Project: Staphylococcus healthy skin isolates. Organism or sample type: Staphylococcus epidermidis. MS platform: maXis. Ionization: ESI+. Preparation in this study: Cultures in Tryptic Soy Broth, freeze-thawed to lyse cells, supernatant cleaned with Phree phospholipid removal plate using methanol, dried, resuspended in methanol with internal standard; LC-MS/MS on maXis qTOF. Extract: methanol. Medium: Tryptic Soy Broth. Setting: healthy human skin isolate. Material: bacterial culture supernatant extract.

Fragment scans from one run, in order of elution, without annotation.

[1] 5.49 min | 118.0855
msms <- data.frame(mz = c(118.0847, 118.0583, 117.0685),
  RelativeIntensity = c(100, 19, 24))

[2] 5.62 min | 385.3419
msms <- data.frame(mz = c(383.3061, 383.2209, 361.0397, 340.0297, 337.0992, 326.2433, 319.0382, 303.1801, 266.9397, 261.9720, 215.1412, 129.0927),
  RelativeIntensity = c(25, 19, 11, 47, 50, 23, 29, 41, 25, 22, 100, 24))

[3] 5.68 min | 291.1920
msms <- data.frame(mz = c(291.1913, 289.1793, 284.8350, 274.1712, 250.1851, 249.1849, 234.1632, 233.1539, 233.1275, 224.1525, 213.1713, 161.0857, 80.9478),
  RelativeIntensity = c(100, 8, 9, 6, 14, 37, 7, 11, 8, 5, 5, 10, 7))

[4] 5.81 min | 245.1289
msms <- data.frame(mz = c(245.1281, 226.1878, 226.1199, 221.1460, 217.0803, 183.0254, 172.1200, 120.0571),
  RelativeIntensity = c(100, 23, 26, 15, 22, 11, 15, 6))

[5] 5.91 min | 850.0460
msms <- data.frame(mz = c(850.0581, 809.0112, 808.0031, 807.9252, 790.0220, 693.9869, 675.9374, 563.9722, 506.2489, 471.9657, 470.2389, 434.9294, 411.2115, 342.2109, 327.9238, 327.1034, 294.1733, 229.1242, 229.1007, 204.0965, 201.1260, 199.1804, 185.1625, 175.9910, 174.0911, 173.1250, 170.0490, 129.0970),
  RelativeIntensity = c(33, 19, 100, 8, 7, 8, 10, 6, 7, 6, 6, 6, 8, 6, 6, 6, 6, 13, 5, 6, 5, 6, 5, 6, 5, 6, 7, 6))

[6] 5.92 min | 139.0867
msms <- data.frame(mz = c(139.2125, 139.0889, 139.0718),
  RelativeIntensity = c(5, 100, 51))

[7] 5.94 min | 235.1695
msms <- data.frame(mz = c(235.2020, 235.1669, 235.1297),
  RelativeIntensity = c(8, 100, 17))

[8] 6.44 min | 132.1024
msms <- data.frame(mz = c(132.1012, 131.0856),
  RelativeIntensity = c(100, 5))

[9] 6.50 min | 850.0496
msms <- data.frame(mz = c(850.0482, 847.4740, 809.0093, 808.4065, 807.9978, 807.8881, 754.4318, 712.0131, 675.9568, 655.9955, 635.9622, 616.2773, 456.2542, 432.9921, 383.2166, 344.1753, 327.0843, 320.9039, 287.1410, 272.1729, 256.1291, 233.1530, 229.1188, 229.0629, 228.1225, 218.0925, 184.1150, 175.9902),
  RelativeIntensity = c(31, 8, 30, 7, 100, 19, 10, 9, 7, 13, 8, 7, 9, 7, 9, 7, 9, 8, 13, 11, 10, 8, 8, 10, 10, 8, 8, 10))

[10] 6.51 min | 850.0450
msms <- data.frame(mz = c(810.0105, 809.9861, 809.0087, 808.0070, 807.9004, 769.9208, 679.3765, 675.9780, 603.2449, 563.9667, 543.9578, 523.9601, 503.8640, 472.9386, 452.9497, 440.9950, 435.1063, 423.2281, 417.1055, 388.9838, 356.1900, 302.1098, 259.1074, 258.1093, 246.9140, 231.0857, 230.8694, 229.1545),
  RelativeIntensity = c(11, 9, 26, 100, 13, 9, 10, 43, 8, 11, 17, 11, 11, 9, 13, 9, 8, 8, 10, 9, 11, 9, 18, 11, 13, 17, 12, 11))

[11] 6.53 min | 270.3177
msms <- data.frame(mz = c(137.1000),
  RelativeIntensity = c(100))

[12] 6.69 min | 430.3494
msms <- data.frame(mz = c(413.3345, 412.3439, 388.7201, 371.2984, 370.2899, 369.2902, 368.3121, 342.3022, 341.3030, 341.2457, 312.3017, 311.2806, 261.1352, 175.1084, 159.0833, 140.0726, 103.0365, 99.0789),
  RelativeIntensity = c(24, 100, 15, 24, 10, 49, 29, 22, 22, 53, 18, 20, 17, 40, 26, 22, 29, 31))

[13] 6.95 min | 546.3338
msms <- data.frame(mz = c(509.2481, 490.3060, 489.2890, 488.2883, 488.2306, 488.1361, 487.2982, 487.2177, 449.2502, 432.2369, 431.2426, 376.1768, 375.1692, 375.0902, 320.1128, 319.1149, 319.0592, 264.0555, 263.0479, 263.0115, 262.9772, 240.0867),
  RelativeIntensity = c(5, 4, 6, 24, 6, 4, 100, 8, 4, 13, 26, 15, 62, 5, 10, 41, 6, 8, 32, 6, 5, 7))

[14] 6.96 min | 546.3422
msms <- data.frame(mz = c(544.3696, 509.2539, 505.3120, 505.2685, 503.0689, 488.3053, 487.2944, 481.1856, 457.2594, 449.1042, 433.2539, 432.2288, 431.2272, 429.2406, 377.1755, 376.1722, 375.1740, 375.0274, 319.1136, 299.2233, 295.0936, 263.0351, 246.1392),
  RelativeIntensity = c(5, 4, 5, 6, 5, 32, 100, 5, 5, 7, 6, 10, 21, 5, 4, 4, 63, 6, 38, 5, 6, 15, 8))

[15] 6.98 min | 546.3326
msms <- data.frame(mz = c(505.2867, 503.2153, 488.3062, 488.2080, 487.2988, 487.2357, 487.1592, 442.3643, 431.2340, 393.1230, 383.0959, 377.1714, 376.1135, 375.1659, 337.1377, 330.1248, 320.1098, 319.1071, 281.0555, 263.0338, 244.0601, 242.1377, 229.1578),
  RelativeIntensity = c(10, 6, 39, 12, 100, 34, 15, 8, 41, 13, 21, 13, 12, 51, 13, 10, 18, 55, 14, 16, 9, 7, 10))

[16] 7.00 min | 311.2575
msms <- data.frame(mz = c(311.2576, 309.2333, 303.1532, 293.1057, 265.1718, 253.1104, 249.1370, 246.0903, 237.1324, 236.8815, 231.1281, 200.1729),
  RelativeIntensity = c(100, 14, 18, 16, 29, 23, 18, 15, 12, 19, 6, 25))

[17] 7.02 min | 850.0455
msms <- data.frame(mz = c(850.0460, 846.5732, 810.0151, 808.9870, 808.0006, 807.9053, 767.9484, 729.3985, 695.9783, 675.9731, 655.9788, 563.9740, 543.9820, 516.2507, 485.3412, 485.3066, 463.3585, 463.3110, 439.9965, 429.9324, 400.1319, 363.1707, 356.2353, 297.1704, 269.9374, 252.9685, 236.9586, 183.1051),
  RelativeIntensity = c(39, 11, 8, 13, 100, 12, 6, 6, 6, 20, 10, 16, 9, 7, 7, 8, 12, 7, 9, 7, 9, 6, 6, 9, 6, 7, 8, 8))

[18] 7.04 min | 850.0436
msms <- data.frame(mz = c(809.6613, 808.9714, 808.8516, 808.0092, 807.8589, 695.9869, 677.0202, 675.9781, 627.9137, 591.9553, 563.9144, 550.3735, 544.9524, 543.9739, 525.2957, 523.9614, 463.3535, 463.2899, 433.5219, 432.9461, 411.1091, 409.1825, 335.9579, 324.0869, 323.0994, 231.0790, 175.1104, 167.0616),
  RelativeIntensity = c(11, 29, 21, 100, 8, 16, 10, 13, 8, 12, 12, 12, 10, 12, 13, 11, 45, 12, 9, 8, 11, 8, 9, 10, 10, 9, 10, 9))

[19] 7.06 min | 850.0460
msms <- data.frame(mz = c(850.0470, 848.4400, 846.5513, 809.0055, 808.9055, 808.0025, 807.8281, 790.0180, 675.9866, 635.9658, 543.9552, 451.9493, 431.9373, 429.9607, 368.9836, 342.2161, 337.9113, 319.9124, 314.1765, 284.1574, 258.9629, 258.1505, 248.9126, 247.9316, 243.9479, 232.8826, 231.0829, 171.1192),
  RelativeIntensity = c(30, 6, 5, 18, 6, 100, 6, 6, 21, 6, 8, 6, 6, 6, 5, 5, 6, 5, 5, 6, 5, 9, 7, 5, 6, 9, 6, 5))

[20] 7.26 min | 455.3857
msms <- data.frame(mz = c(455.3805, 453.2299, 438.3703, 437.3703, 415.2285, 395.3561, 359.0555, 237.1128, 176.1145, 175.1055, 175.0668, 129.0944, 116.0765, 114.0537, 112.0780),
  RelativeIntensity = c(100, 3, 8, 11, 3, 9, 4, 3, 7, 61, 5, 4, 5, 3, 41))

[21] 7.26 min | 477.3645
msms <- data.frame(mz = c(475.4998, 475.3016, 463.2074, 419.2353, 412.0057, 384.1516, 364.1805, 363.1718, 304.2629, 279.9990, 251.0450, 197.1333, 197.0927, 152.0491, 106.0354),
  RelativeIntensity = c(30, 36, 29, 42, 36, 30, 53, 34, 45, 49, 39, 45, 100, 57, 26))

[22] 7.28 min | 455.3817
msms <- data.frame(mz = c(455.3865, 444.1255, 437.3730, 416.2181, 377.3550, 310.3034, 295.1955, 243.8662, 243.2298, 175.1073, 175.0908, 158.0082, 157.0971, 129.0996, 112.0750, 105.9409),
  RelativeIntensity = c(100, 4, 23, 3, 12, 6, 9, 3, 4, 27, 23, 6, 11, 11, 20, 9))

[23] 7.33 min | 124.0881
msms <- data.frame(mz = c(124.0875, 106.5503),
  RelativeIntensity = c(100, 4))

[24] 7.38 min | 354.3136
msms <- data.frame(mz = c(354.3139, 352.1185, 333.2667, 331.3065, 313.2859, 311.1564, 307.3120, 247.2392, 243.2073, 239.0525, 212.8649, 209.0871, 195.1241, 193.2006, 109.0942),
  RelativeIntensity = c(75, 12, 21, 100, 35, 16, 15, 17, 19, 19, 15, 13, 17, 5, 29))

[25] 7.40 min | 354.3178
msms <- data.frame(mz = c(354.3183, 338.2747, 335.2806, 332.3209, 331.3043, 331.2762, 314.2836, 313.2900, 301.2915, 294.2683, 293.3021, 249.7993, 239.2263, 230.1301, 174.9805, 149.1024, 118.0857, 95.0182, 79.0212),
  RelativeIntensity = c(100, 13, 21, 18, 98, 17, 15, 17, 24, 18, 19, 5, 17, 23, 14, 20, 19, 20, 23))

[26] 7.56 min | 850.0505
msms <- data.frame(mz = c(850.0479, 809.0056, 808.0043, 790.9969, 696.9966, 642.3162, 573.4559, 572.9377, 568.9282, 563.9631, 544.0120, 525.9523, 521.9673, 451.9563, 432.8320, 431.9624, 359.9496, 329.9822, 317.9447, 300.9267, 281.1663, 279.1078, 268.9174, 257.9483, 254.9708, 248.8597, 230.9341, 227.9277),
  RelativeIntensity = c(32, 24, 100, 7, 6, 7, 8, 9, 7, 8, 10, 7, 6, 8, 8, 10, 8, 6, 9, 7, 12, 7, 8, 8, 10, 6, 9, 8))

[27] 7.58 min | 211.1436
msms <- data.frame(mz = c(211.1435, 184.1362),
  RelativeIntensity = c(100, 14))

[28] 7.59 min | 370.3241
msms <- data.frame(mz = c(353.3227, 353.2954, 352.3203, 336.9043, 324.3250, 324.3067, 285.0111, 256.8039, 239.2125, 238.0952, 211.1029, 197.1259, 160.9182, 153.1593, 132.1047, 132.0722, 86.0979, 82.9450, 81.0697),
  RelativeIntensity = c(10, 10, 16, 8, 13, 14, 15, 10, 10, 15, 15, 15, 10, 15, 100, 15, 25, 9, 15))

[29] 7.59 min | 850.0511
msms <- data.frame(mz = c(809.0136, 808.0020, 807.9016, 807.8205, 695.9783, 693.9194, 676.9987, 675.9760, 551.5001, 544.9225, 543.9651, 543.9062, 485.3273, 463.0285, 451.9446, 447.2701, 431.9545, 431.9262, 355.9511, 328.0865, 320.9077, 306.8078, 301.1169, 299.9275, 246.8957, 245.9464, 212.9268, 155.0003),
  RelativeIntensity = c(28, 100, 14, 10, 10, 6, 22, 34, 10, 8, 12, 9, 9, 8, 9, 9, 12, 11, 6, 9, 17, 6, 8, 8, 7, 7, 7, 6))

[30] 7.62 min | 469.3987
msms <- data.frame(mz = c(469.4001, 452.3780, 451.3825, 432.9506, 427.3968, 409.3822, 284.8239, 245.1315, 194.0510, 176.1131, 175.1052, 175.0642, 154.9659, 129.1014, 114.0868, 112.0761),
  RelativeIntensity = c(100, 8, 12, 4, 5, 7, 4, 4, 6, 10, 91, 4, 4, 14, 6, 44))

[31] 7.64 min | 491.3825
msms <- data.frame(mz = c(491.3791, 456.1631, 453.2261, 448.3902, 447.1631, 360.7736, 320.1995, 239.1238, 197.0883, 177.1098, 151.0864, 147.0690),
  RelativeIntensity = c(100, 6, 2, 9, 8, 7, 4, 5, 12, 9, 9, 6))

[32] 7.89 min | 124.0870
msms <- data.frame(mz = c(124.0881, 124.0728, 123.0926),
  RelativeIntensity = c(100, 51, 8))

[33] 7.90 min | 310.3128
msms <- data.frame(mz = c(308.3045, 293.2795, 270.2834, 253.2486, 233.1537, 212.2041, 209.1767, 163.1490, 139.0959, 121.1035, 117.0798, 100.0803),
  RelativeIntensity = c(39, 50, 51, 65, 51, 68, 20, 100, 58, 74, 58, 65))

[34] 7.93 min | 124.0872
msms <- data.frame(mz = c(124.0859, 107.0636),
  RelativeIntensity = c(100, 11))

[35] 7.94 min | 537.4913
msms <- data.frame(mz = c(535.3882, 535.3134, 519.4532, 381.2816, 371.1076, 353.2850, 342.2301, 335.1580, 325.1584, 292.2181, 282.2816),
  RelativeIntensity = c(7, 100, 7, 14, 13, 12, 19, 7, 12, 4, 23))

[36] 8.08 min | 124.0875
msms <- data.frame(mz = c(124.0872, 124.0385, 123.9631),
  RelativeIntensity = c(100, 17, 6))

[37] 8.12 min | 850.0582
msms <- data.frame(mz = c(850.0478, 809.0124, 807.9940, 739.3871, 678.8704, 676.9716, 675.9846, 655.9813, 583.8637, 551.5266, 492.9943, 482.6999, 473.9357, 427.2289, 359.9514, 356.3374, 354.2749, 339.9347, 323.8960, 318.9211, 280.8148, 255.1336, 250.9122, 246.9256, 236.9559, 189.9402, 175.1309, 166.0276),
  RelativeIntensity = c(29, 39, 100, 9, 7, 8, 29, 20, 8, 8, 9, 9, 12, 10, 7, 10, 7, 12, 9, 11, 8, 9, 7, 8, 11, 8, 8, 13))

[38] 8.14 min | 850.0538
msms <- data.frame(mz = c(850.0554, 808.9996, 808.0053, 708.8398, 693.9877, 675.9778, 675.8528, 655.9687, 635.9419, 583.9731, 564.9768, 563.9625, 563.9108, 552.5184, 551.4976, 454.9347, 442.7227, 432.9668, 348.9755, 324.9349, 300.9223, 300.7748, 284.8152, 268.0126, 259.9494, 247.9469, 246.9305, 227.9279),
  RelativeIntensity = c(52, 22, 100, 11, 8, 17, 9, 10, 8, 7, 8, 14, 9, 9, 13, 7, 9, 7, 9, 11, 10, 15, 8, 7, 7, 7, 7, 9))

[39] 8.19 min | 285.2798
msms <- data.frame(mz = c(258.8788, 237.2335, 228.8890, 201.1852, 171.1431, 169.0857, 139.1170, 107.0459, 89.0534),
  RelativeIntensity = c(74, 41, 59, 46, 62, 76, 46, 72, 100))

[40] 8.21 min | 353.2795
msms <- data.frame(mz = c(351.2527, 332.3241, 331.2981, 313.2802, 313.2521, 306.1309, 269.2031, 265.1380, 262.2710, 253.2815, 222.1087, 217.1234, 217.0828, 189.1557, 111.1156),
  RelativeIntensity = c(26, 30, 100, 96, 36, 35, 53, 26, 37, 46, 24, 34, 44, 43, 44))

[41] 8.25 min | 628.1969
msms <- data.frame(mz = c(625.3521, 446.1156, 445.1584, 429.0814, 416.2242, 373.1210, 372.1052, 371.1022, 359.0263, 356.0633, 355.0735, 300.0609, 299.0620, 298.0874, 297.0829, 285.0096, 281.0527, 267.0060, 226.1209, 225.0461, 225.0280, 224.0727, 223.0622, 207.0312, 184.8920, 178.8955, 164.9273, 147.0400),
  RelativeIntensity = c(13, 17, 15, 22, 17, 17, 30, 97, 18, 17, 100, 34, 25, 19, 21, 26, 28, 17, 16, 19, 24, 33, 84, 15, 14, 13, 16, 13))

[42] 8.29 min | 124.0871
msms <- data.frame(mz = c(124.0869, 123.0929, 123.0422),
  RelativeIntensity = c(100, 14, 4))

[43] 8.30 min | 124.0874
msms <- data.frame(mz = c(124.0886, 106.0768),
  RelativeIntensity = c(100, 22))

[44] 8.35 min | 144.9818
msms <- data.frame(mz = c(144.9801, 131.9683, 126.0526, 121.9646, 103.9579, 100.0763),
  RelativeIntensity = c(80, 15, 10, 100, 11, 14))

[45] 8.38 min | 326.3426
msms <- data.frame(mz = c(324.3259, 300.8182, 285.9168, 284.2802, 270.9067, 267.1161, 266.2476, 264.8969, 245.2209, 237.1490, 211.1466, 200.1526),
  RelativeIntensity = c(100, 30, 41, 39, 20, 31, 39, 33, 50, 39, 30, 42))

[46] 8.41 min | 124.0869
msms <- data.frame(mz = c(124.0884, 116.9733, 115.9706),
  RelativeIntensity = c(100, 15, 10))

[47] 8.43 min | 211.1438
msms <- data.frame(mz = c(183.1441, 140.1069),
  RelativeIntensity = c(72, 100))

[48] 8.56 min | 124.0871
msms <- data.frame(mz = c(124.0861, 124.0537, 123.1061, 123.0795, 123.0049),
  RelativeIntensity = c(100, 7, 6, 12, 4))

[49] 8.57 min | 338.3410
msms <- data.frame(mz = c(338.3364, 336.0918, 304.3015, 303.3036, 296.2803, 284.2868, 268.2720, 268.2358, 263.0829, 249.2498, 203.1307, 198.1410, 184.1744, 149.1360, 114.0856, 111.9754, 111.1150, 111.0876, 97.0651, 94.0744, 83.0207),
  RelativeIntensity = c(100, 10, 7, 20, 13, 11, 8, 9, 9, 8, 10, 8, 8, 7, 15, 8, 19, 13, 17, 10, 8))

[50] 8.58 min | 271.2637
msms <- data.frame(mz = c(212.1501, 211.1445),
  RelativeIntensity = c(100, 55))

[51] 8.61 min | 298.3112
msms <- data.frame(mz = c(281.2494, 258.9770, 257.2500, 248.9737, 237.2233, 195.0957, 103.0696),
  RelativeIntensity = c(81, 77, 100, 50, 92, 81, 30))
